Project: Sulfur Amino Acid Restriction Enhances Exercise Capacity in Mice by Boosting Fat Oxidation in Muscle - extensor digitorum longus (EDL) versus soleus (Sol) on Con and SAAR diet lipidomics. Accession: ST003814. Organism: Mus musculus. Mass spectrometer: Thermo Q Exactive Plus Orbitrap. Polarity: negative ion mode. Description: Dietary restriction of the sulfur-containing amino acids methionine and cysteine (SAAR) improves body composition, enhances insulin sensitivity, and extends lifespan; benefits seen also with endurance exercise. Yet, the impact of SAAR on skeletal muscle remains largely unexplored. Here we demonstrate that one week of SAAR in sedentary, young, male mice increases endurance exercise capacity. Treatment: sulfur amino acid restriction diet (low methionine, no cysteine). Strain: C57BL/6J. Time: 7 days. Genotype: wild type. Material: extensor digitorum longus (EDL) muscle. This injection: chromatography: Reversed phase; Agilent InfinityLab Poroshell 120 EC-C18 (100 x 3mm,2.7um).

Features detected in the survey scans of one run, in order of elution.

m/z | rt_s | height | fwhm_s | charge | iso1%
799.565 | 932 | 1.4e5 | 8 | - | -
922.653 | 932 | 1.2e5 | 17 | - | -
517.406 | 934 | 4.8e5 | 13 | 1 | 43
627.304 | 934 | 3.3e5 | 8 | 1 | 60
860.640 | 934 | 3.2e5 | 14 | - | -
567.281 | 934 | 2.3e5 | 8 | - | -
749.559 | 935 | 8.1e5 | 32 | - | -
675.522 | 935 | 7.6e5 | 8 | 1 | 42
834.526 | 935 | 4.4e5 | 19 | - | -
866.674 | 935 | 3.3e5 | 13 | 1 | 55
861.538 | 935 | 2.5e5 | 11 | 1 | 45
806.630 | 935 | 1.8e5 | 13 | - | -
773.535 | 935 | 1.7e5 | 6 | - | -
839.557 | 935 | 1.2e5 | 22 | - | -
481.427 | 936 | 3.1e5 | 11 | - | -
817.585 | 936 | 8.7e4 | 8 | - | -
748.387 | 938 | 4.1e5 | 18 | 1 | 38
841.629 | 938 | 3.7e5 | 38 | - | -
780.583 | 938 | 1.9e5 | 10 | 1 | 61
659.551 | 938 | 1.8e5 | 18 | - | -
211.098 | 938 | 1.2e5 | 17 | - | -
393.172 | 938 | 1.1e5 | 224 | - | -
625.507 | 939 | 7.6e5 | 14 | 1 | 54
701.615 | 939 | 6.9e5 | 19 | 1 | 31
675.561 | 939 | 6.8e5 | 11 | 1 | 52
842.631 | 939 | 5.2e5 | 10 | 1 | 46
404.105 | 939 | 4.2e5 | 13 | - | -
651.477 | 939 | 4.0e5 | 7 | - | -
965.761 | 939 | 4.0e5 | 17 | 1 | 60
309.102 | 939 | 3.9e5 | 18 | - | -
790.633 | 939 | 3.8e5 | 15 | - | -
243.160 | 939 | 3.4e5 | 11 | - | -
229.108 | 939 | 3.2e5 | 14 | - | -
215.129 | 939 | 3.0e5 | 11 | - | -
271.119 | 939 | 2.8e5 | 13 | - | -
995.788 | 939 | 2.6e5 | 13 | 1 | 72
997.763 | 939 | 2.6e5 | 17 | 1 | 77
298.157 | 939 | 2.6e5 | 10 | - | -
491.484 | 939 | 2.5e5 | 13 | - | -
299.150 | 939 | 2.4e5 | 13 | - | -
453.205 | 939 | 2.4e5 | 8 | - | -
900.573 | 939 | 2.3e5 | 10 | - | -
766.615 | 939 | 2.1e5 | 13 | - | -
257.103 | 939 | 2.1e5 | 14 | - | -
835.531 | 939 | 2.1e5 | 18 | - | -
981.769 | 939 | 1.9e5 | 14 | 1 | 67
341.197 | 939 | 1.9e5 | 15 | - | -
835.301 | 939 | 1.9e5 | 13 | - | -
329.161 | 939 | 1.8e5 | 15 | - | -
209.027 | 939 | 1.7e5 | 10 | - | -
731.608 | 939 | 1.5e5 | 15 | - | -
271.192 | 939 | 1.5e5 | 14 | - | -
495.442 | 939 | 1.5e5 | 27 | - | -
201.802 | 939 | 1.4e5 | 204 | - | -
231.124 | 939 | 1.4e5 | 14 | - | -
677.647 | 939 | 1.4e5 | 7 | - | -
407.188 | 939 | 1.4e5 | 17 | - | -
628.483 | 939 | 1.3e5 | 13 | - | -
807.634 | 939 | 1.3e5 | 14 | - | -
573.494 | 939 | 1.2e5 | 11 | - | -
341.161 | 939 | 1.2e5 | 15 | - | -
269.140 | 939 | 1.2e5 | 14 | - | -
696.615 | 939 | 1.1e5 | 19 | - | -
343.140 | 939 | 1.1e5 | 11 | - | -
273.171 | 939 | 1.0e5 | 10 | - | -
375.167 | 939 | 9.9e4 | 10 | - | -
411.158 | 940 | 8.1e5 | 8 | 1 | 22
242.177 | 940 | 6.3e5 | 10 | - | -
341.109 | 940 | 6.0e5 | 21 | - | -
337.237 | 940 | 5.7e5 | 10 | - | -
309.175 | 940 | 5.4e5 | 11 | - | -
774.638 | 940 | 4.8e5 | 15 | - | -
215.093 | 940 | 4.5e5 | 14 | - | -
365.268 | 940 | 4.4e5 | 13 | - | -
645.469 | 940 | 3.9e5 | 8 | 1 | 50
672.488 | 940 | 3.8e5 | 10 | - | -
333.156 | 940 | 3.8e5 | 13 | - | -
717.573 | 940 | 3.7e5 | 13 | - | -
353.201 | 940 | 3.7e5 | 10 | - | -
236.106 | 940 | 3.7e5 | 18 | - | -
463.284 | 940 | 3.5e5 | 11 | 1 | 35
201.113 | 940 | 3.3e5 | 11 | - | -
615.443 | 940 | 3.3e5 | 10 | 1 | 52
204.904 | 940 | 3.1e5 | 10 | - | -
249.150 | 940 | 3.1e5 | 8 | - | -
259.119 | 940 | 3.0e5 | 15 | - | -
808.281 | 940 | 2.9e5 | 10 | - | -
243.124 | 940 | 2.9e5 | 11 | - | -
733.567 | 940 | 2.9e5 | 14 | 1 | 55
599.521 | 940 | 2.7e5 | 10 | - | -
499.309 | 940 | 2.6e5 | 7 | - | -
229.145 | 940 | 2.6e5 | 11 | - | -
771.632 | 940 | 2.6e5 | 8 | - | -
313.166 | 940 | 2.5e5 | 13 | - | -
231.088 | 940 | 2.5e5 | 15 | - | -
807.576 | 940 | 2.5e5 | 8 | - | -
227.093 | 940 | 2.5e5 | 14 | - | -
784.547 | 940 | 2.4e5 | 10 | - | -
463.378 | 940 | 2.4e5 | 10 | - | -
669.515 | 940 | 2.4e5 | 8 | - | -
698.607 | 940 | 2.3e5 | 17 | - | -
201.077 | 940 | 2.3e5 | 13 | - | -
299.187 | 940 | 2.2e5 | 13 | - | -
903.633 | 940 | 2.2e5 | 11 | 1 | 61
831.661 | 940 | 2.1e5 | 10 | - | -
217.108 | 940 | 2.1e5 | 11 | - | -
671.587 | 940 | 2.1e5 | 15 | - | -
273.098 | 940 | 2.0e5 | 14 | - | -
226.982 | 940 | 2.0e5 | 10 | - | -
241.108 | 940 | 2.0e5 | 15 | - | -
301.130 | 940 | 2.0e5 | 13 | - | -
243.088 | 940 | 2.0e5 | 13 | - | -
202.904 | 940 | 1.9e5 | 10 | - | -
327.181 | 940 | 1.8e5 | 14 | - | -
315.145 | 940 | 1.8e5 | 14 | - | -
955.846 | 940 | 1.8e5 | 11 | - | -
313.239 | 940 | 1.8e5 | 14 | - | -
201.905 | 940 | 1.7e5 | 11 | - | -
281.176 | 940 | 1.7e5 | 19 | - | -
325.167 | 940 | 1.7e5 | 17 | - | -
337.206 | 940 | 1.7e5 | 7 | - | -
373.187 | 940 | 1.7e5 | 15 | - | -
789.736 | 940 | 1.7e5 | 8 | - | -
983.877 | 940 | 1.6e5 | 7 | - | -
271.155 | 940 | 1.6e5 | 11 | - | -
736.223 | 940 | 1.6e5 | 14 | - | -
691.662 | 940 | 1.6e5 | 19 | - | -
752.532 | 940 | 1.5e5 | 7 | - | -
225.985 | 940 | 1.5e5 | 8 | - | -
213.077 | 940 | 1.5e5 | 14 | - | -
979.703 | 940 | 1.5e5 | 8 | - | -
321.211 | 940 | 1.5e5 | 8 | - | -
870.566 | 940 | 1.4e5 | 11 | - | -
227.129 | 940 | 1.4e5 | 14 | - | -
257.176 | 940 | 1.4e5 | 11 | - | -
383.168 | 940 | 1.4e5 | 6 | - | -
357.192 | 940 | 1.4e5 | 15 | - | -
285.171 | 940 | 1.4e5 | 13 | - | -
749.705 | 940 | 1.4e5 | 14 | - | -
277.145 | 940 | 1.3e5 | 11 | - | -
816.575 | 940 | 1.3e5 | 50 | - | -
993.789 | 940 | 1.3e5 | 14 | - | -
331.141 | 940 | 1.3e5 | 18 | - | -
387.027 | 940 | 1.3e5 | 7 | - | -
327.145 | 940 | 1.3e5 | 17 | - | -
677.682 | 940 | 1.2e5 | 6 | - | -
203.905 | 940 | 1.2e5 | 7 | - | -
369.301 | 940 | 1.2e5 | 6 | - | -
311.151 | 940 | 1.2e5 | 18 | - | -
327.218 | 940 | 1.2e5 | 11 | - | -
299.114 | 940 | 1.2e5 | 17 | - | -
731.693 | 940 | 1.2e5 | 25 | - | -
271.083 | 940 | 1.2e5 | 10 | - | -
313.130 | 940 | 1.2e5 | 18 | - | -
663.969 | 940 | 1.2e5 | 15 | - | -
661.651 | 940 | 1.2e5 | 32 | - | -
387.203 | 940 | 1.2e5 | 13 | - | -
269.103 | 940 | 1.2e5 | 10 | - | -
403.198 | 940 | 1.1e5 | 11 | - | -
431.229 | 940 | 1.1e5 | 14 | - | -
331.177 | 940 | 1.1e5 | 14 | - | -
245.140 | 940 | 1.1e5 | 10 | - | -
259.083 | 940 | 1.1e5 | 13 | - | -
794.689 | 940 | 1.0e5 | 10 | - | -
223.134 | 940 | 1.0e5 | 28 | - | -
285.207 | 942 | 3.3e5 | 11 | - | -
728.534 | 942 | 3.1e5 | 8 | - | -
701.516 | 942 | 3.1e5 | 7 | 1 | 54
273.135 | 942 | 2.6e5 | 15 | - | -
650.574 | 942 | 2.5e5 | 14 | - | -
750.565 | 942 | 2.5e5 | 28 | - | -
973.812 | 942 | 2.3e5 | 8 | 1 | 66
266.152 | 942 | 2.2e5 | 14 | - | -
653.551 | 942 | 2.1e5 | 7 | - | -
315.182 | 942 | 2.0e5 | 13 | - | -
397.226 | 942 | 2.0e5 | 11 | - | -
200.950 | 942 | 2.0e5 | 11 | - | -
287.114 | 942 | 1.8e5 | 18 | - | -
259.155 | 942 | 1.7e5 | 15 | - | -
241.145 | 942 | 1.7e5 | 14 | - | -
832.643 | 942 | 1.7e5 | 13 | - | -
761.925 | 942 | 1.6e5 | 17 | - | -
503.250 | 942 | 1.6e5 | 10 | - | -
343.213 | 942 | 1.6e5 | 10 | - | -
345.156 | 942 | 1.5e5 | 15 | - | -
417.213 | 942 | 1.5e5 | 8 | - | -
224.951 | 942 | 1.5e5 | 6 | - | -
758.572 | 942 | 1.5e5 | 10 | - | -
213.113 | 942 | 1.4e5 | 14 | - | -
317.161 | 942 | 1.4e5 | 14 | - | -
206.906 | 942 | 1.4e5 | 6 | - | -
949.765 | 942 | 1.4e5 | 22 | 1 | 81
359.172 | 942 | 1.3e5 | 17 | - | -
244.957 | 942 | 1.3e5 | 8 | - | -
803.751 | 942 | 1.3e5 | 25 | - | -
283.192 | 942 | 1.3e5 | 18 | - | -
283.119 | 942 | 1.2e5 | 21 | - | -
671.491 | 942 | 1.2e5 | 8 | - | -
347.135 | 942 | 1.2e5 | 8 | - | -
301.202 | 942 | 1.1e5 | 13 | - | -
389.182 | 942 | 1.1e5 | 17 | - | -
297.135 | 942 | 1.1e5 | 13 | - | -
211.134 | 942 | 1.0e5 | 52 | - | -
805.766 | 942 | 8.6e4 | 14 | - | -
473.400 | 943 | 4.4e5 | 7 | - | -
744.592 | 943 | 4.3e5 | 11 | - | -
245.103 | 943 | 3.8e5 | 15 | - | -
257.140 | 943 | 2.9e5 | 14 | - | -
760.589 | 943 | 2.4e5 | 8 | 1 | 65
490.302 | 943 | 2.3e5 | 14 | - | -
997.862 | 943 | 2.1e5 | 14 | - | -
791.638 | 943 | 1.9e5 | 17 | - | -
287.150 | 943 | 1.8e5 | 13 | - | -
926.591 | 943 | 1.6e5 | 8 | - | -
301.166 | 943 | 1.6e5 | 17 | - | -
285.135 | 943 | 1.6e5 | 18 | - | -
255.088 | 943 | 1.5e5 | 17 | - | -
357.156 | 943 | 1.3e5 | 14 | - | -
317.125 | 943 | 1.2e5 | 11 | - | -
627.576 | 945 | 7.8e5 | 10 | 1 | 22
778.597 | 945 | 3.0e5 | 6 | - | -
797.649 | 945 | 2.9e5 | 13 | - | -
728.596 | 945 | 2.6e5 | 7 | - | -
763.262 | 945 | 1.2e5 | 10 | - | -
734.934 | 945 | 1.2e5 | 11 | - | -
819.652 | 945 | 1.2e5 | 10 | - | -
566.552 | 945 | 1.1e5 | 14 | - | -
725.560 | 946 | 6.0e5 | 21 | 1 | 53
940.672 | 946 | 4.3e5 | 11 | 1 | 59
929.650 | 946 | 3.6e5 | 10 | 1 | 88
779.593 | 946 | 3.3e5 | 7 | - | -
701.579 | 946 | 1.3e5 | 13 | - | -
840.578 | 946 | 1.2e5 | 21 | - | -
468.282 | 946 | 1.2e5 | 13 | - | -
223.029 | 947 | 3.4e5 | 10 | - | -
768.672 | 947 | 2.4e5 | 7 | - | -
727.530 | 947 | 2.1e5 | 14 | - | -
956.665 | 947 | 1.9e5 | 15 | - | -
808.705 | 947 | 1.5e5 | 11 | - | -
916.627 | 947 | 9.2e4 | 8 | - | -
746.507 | 949 | 2.7e5 | 10 | - | -
754.548 | 949 | 2.4e5 | 27 | 1 | 56
553.448 | 949 | 1.8e5 | 8 | - | -
597.584 | 949 | 1.6e5 | 41 | 1 | 48
719.486 | 949 | 1.4e5 | 8 | 1 | 57
645.620 | 949 | 1.3e5 | 8 | - | -
239.060 | 949 | 1.1e5 | 8 | - | -
702.497 | 950 | 3.4e5 | 15 | 1 | 53
594.547 | 950 | 3.0e5 | 10 | - | -
578.553 | 950 | 3.0e5 | 14 | 1 | 40
742.535 | 950 | 1.5e5 | 8 | - | -
884.684 | 952 | 5.7e5 | 15 | 1 | 63
743.529 | 952 | 4.8e5 | 10 | 1 | 43
786.519 | 952 | 3.9e5 | 13 | 1 | 49
563.552 | 952 | 2.7e5 | 11 | - | -
745.708 | 952 | 2.4e5 | 14 | 1 | 55
813.538 | 952 | 2.1e5 | 11 | 1 | 51
824.664 | 952 | 1.6e5 | 13 | - | -
685.506 | 952 | 1.3e5 | 10 | - | -
892.567 | 952 | 1.3e5 | 11 | 1 | 57
966.688 | 952 | 1.0e5 | 11 | - | -
817.583 | 952 | 7.9e4 | 98 | - | -
741.321 | 953 | 6.2e5 | 20 | 1 | 39
723.538 | 953 | 5.1e5 | 13 | 1 | 46
714.302 | 953 | 4.4e5 | 17 | 1 | 32
609.560 | 953 | 2.1e5 | 14 | 1 | 50
847.824 | 953 | 8.5e4 | 7 | - | -
695.526 | 954 | 1.7e5 | 10 | 1 | 38
850.611 | 954 | 1.2e5 | 8 | - | -
567.422 | 954 | 9.8e4 | 28 | - | -
613.506 | 954 | 9.7e4 | 13 | - | -
698.504 | 954 | 9.3e4 | 15 | - | -
675.522 | 956 | 7.3e5 | 10 | 1 | 47
627.477 | 956 | 2.4e5 | 11 | - | -
719.691 | 956 | 1.2e5 | 13 | - | -
535.509 | 956 | 9.7e4 | 29 | - | -
836.539 | 956 | 9.4e4 | 18 | - | -
673.651 | 956 | 9.0e4 | 10 | - | -
713.621 | 957 | 1.0e5 | 11 | 1 | 54
629.475 | 957 | 8.4e4 | 7 | - | -
565.557 | 957 | 8.2e4 | 15 | - | -
763.715 | 957 | 8.1e4 | 8 | - | -
681.529 | 957 | 7.9e4 | 10 | - | -
537.489 | 959 | 4.1e5 | 35 | - | -
538.521 | 959 | 2.1e5 | 8 | - | -
738.661 | 959 | 2.0e5 | 11 | - | -
647.635 | 959 | 1.3e5 | 15 | 1 | 57
761.593 | 959 | 8.9e4 | 15 | - | -
695.551 | 959 | 8.8e4 | 11 | - | -
834.331 | 959 | 8.3e4 | 27 | - | -
842.674 | 960 | 8.0e5 | 10 | 1 | 59
701.494 | 960 | 1.9e5 | 8 | - | -
924.676 | 960 | 1.2e5 | 11 | - | -
891.718 | 960 | 9.0e4 | 8 | - | -
818.629 | 961 | 3.7e5 | 10 | 1 | 52
800.662 | 961 | 1.7e5 | 13 | 1 | 60
639.522 | 961 | 1.3e5 | 14 | - | -
775.755 | 961 | 1.3e5 | 13 | - | -
769.544 | 961 | 9.2e4 | 8 | - | -
887.554 | 961 | 9.1e4 | 10 | - | -
782.651 | 961 | 8.5e4 | 8 | - | -
836.645 | 963 | 4.1e5 | 13 | 1 | 77
884.580 | 963 | 4.1e5 | 11 | 1 | 56
941.695 | 963 | 3.4e5 | 14 | 1 | 75
950.693 | 963 | 2.3e5 | 11 | 1 | 48
860.536 | 963 | 1.6e5 | 10 | 1 | 53
808.667 | 963 | 1.5e5 | 11 | 1 | 55
538.493 | 963 | 1.4e5 | 25 | - | -
745.545 | 963 | 1.3e5 | 7 | - | -
818.591 | 963 | 1.2e5 | 90 | - | -
984.742 | 963 | 1.0e5 | 8 | - | -
748.520 | 963 | 8.8e4 | 7 | - | -
808.280 | 963 | 8.7e4 | 74 | - | -
844.645 | 964 | 7.9e5 | 13 | 1 | 58
835.647 | 964 | 3.9e5 | 14 | - | -
653.493 | 964 | 2.2e5 | 11 | 1 | 57
871.663 | 964 | 1.7e5 | 7 | - | -
863.664 | 964 | 1.6e5 | 13 | 1 | 51
721.546 | 964 | 1.3e5 | 7 | - | -
833.760 | 964 | 8.9e4 | 17 | - | -
772.587 | 966 | 7.0e5 | 13 | 1 | 46
754.578 | 966 | 4.2e5 | 20 | 1 | 48
862.663 | 966 | 1.7e5 | 13 | - | -
692.343 | 966 | 1.1e5 | 10 | - | -
917.649 | 966 | 9.7e4 | 8 | - | -
596.564 | 966 | 8.7e4 | 6 | - | -
710.644 | 967 | 4.4e5 | 13 | 1 | 58
223.029 | 967 | 2.9e5 | 14 | - | -
683.625 | 967 | 2.7e5 | 11 | 1 | 39
829.598 | 967 | 2.5e5 | 15 | - | -
900.671 | 967 | 1.2e5 | 18 | 1 | 69
670.600 | 967 | 8.5e4 | 8 | - | -
848.640 | 968 | 5.3e5 | 11 | 1 | 56
873.687 | 968 | 4.8e5 | 8 | 1 | 33
812.662 | 968 | 3.0e5 | 11 | 1 | 53
477.393 | 968 | 1.9e5 | 11 | - | -
615.443 | 968 | 1.7e5 | 10 | 1 | 58
969.611 | 968 | 1.5e5 | 8 | 1 | 64
885.708 | 968 | 1.4e5 | 13 | - | -
509.458 | 968 | 1.1e5 | 15 | - | -
955.689 | 968 | 1.1e5 | 7 | - | -
804.588 | 970 | 7.9e5 | 20 | 1 | 46
661.440 | 970 | 4.5e5 | 10 | 1 | 42
610.580 | 970 | 4.1e5 | 11 | 1 | 37
997.856 | 970 | 3.7e5 | 14 | 1 | 69
479.484 | 970 | 3.6e5 | 56 | - | -
689.683 | 970 | 1.7e5 | 11 | 1 | 43
573.489 | 970 | 1.5e5 | 8 | - | -
569.437 | 970 | 1.3e5 | 48 | - | -
807.630 | 970 | 1.2e5 | 25 | - | -
743.444 | 970 | 9.3e4 | 7 | - | -
756.589 | 970 | 8.0e4 | 10 | - | -
727.554 | 971 | 3.4e5 | 7 | - | -
973.811 | 971 | 1.3e5 | 13 | 1 | 71
981.873 | 971 | 1.0e5 | 10 | - | -
617.458 | 971 | 8.5e4 | 8 | - | -
655.564 | 973 | 4.5e5 | 10 | 1 | 47
628.546 | 973 | 3.4e5 | 10 | - | -
805.766 | 973 | 1.4e5 | 14 | 1 | 47
421.406 | 973 | 1.2e5 | 21 | - | -
649.590 | 973 | 1.1e5 | 32 | - | -
713.537 | 973 | 9.5e4 | 8 | - | -
674.504 | 974 | 5.3e5 | 10 | 1 | 40
501.432 | 974 | 3.7e5 | 8 | 1 | 29
713.622 | 974 | 2.5e5 | 14 | 1 | 52
647.484 | 974 | 2.1e5 | 10 | 1 | 44
592.569 | 974 | 1.7e5 | 10 | - | -
844.689 | 974 | 1.6e5 | 13 | - | -
637.591 | 974 | 1.6e5 | 11 | - | -
480.487 | 974 | 1.3e5 | 42 | - | -
630.543 | 974 | 1.1e5 | 8 | 1 | 62
730.340 | 974 | 9.3e4 | 7 | - | -
830.604 | 974 | 8.5e4 | 17 | - | -
827.598 | 976 | 5.9e5 | 13 | 1 | 73
670.533 | 976 | 2.2e5 | 10 | - | -
653.471 | 976 | 1.9e5 | 7 | - | -
798.604 | 976 | 1.4e5 | 15 | - | -
701.323 | 976 | 1.4e5 | 8 | 1 | 58
728.343 | 976 | 1.0e5 | 7 | - | -
820.649 | 976 | 9.0e4 | 8 | - | -
519.421 | 976 | 8.5e4 | 31 | - | -
823.741 | 976 | 7.9e4 | 8 | - | -
791.749 | 977 | 1.1e5 | 17 | - | -
923.855 | 977 | 1.1e5 | 14 | 1 | 67
819.594 | 977 | 9.7e4 | 27 | - | -
951.887 | 977 | 8.3e4 | 8 | 1 | 62
979.790 | 977 | 8.1e4 | 8 | - | -
624.558 | 978 | 1.8e5 | 8 | 1 | 37
591.454 | 978 | 1.3e5 | 7 | - | -
523.474 | 980 | 9.0e4 | 24 | - | -
856.689 | 981 | 4.2e5 | 11 | 1 | 55
832.646 | 981 | 2.0e5 | 11 | 1 | 48
313.218 | 981 | 1.8e5 | 17 | - | -
846.601 | 981 | 1.5e5 | 10 | 1 | 54
549.525 | 981 | 1.4e5 | 38 | - | -
629.493 | 983 | 6.3e5 | 10 | 1 | 48
697.545 | 983 | 5.7e5 | 10 | 1 | 49
700.520 | 983 | 3.4e5 | 10 | 1 | 32
696.549 | 983 | 1.7e5 | 10 | - | -
673.504 | 983 | 1.5e5 | 18 | - | -
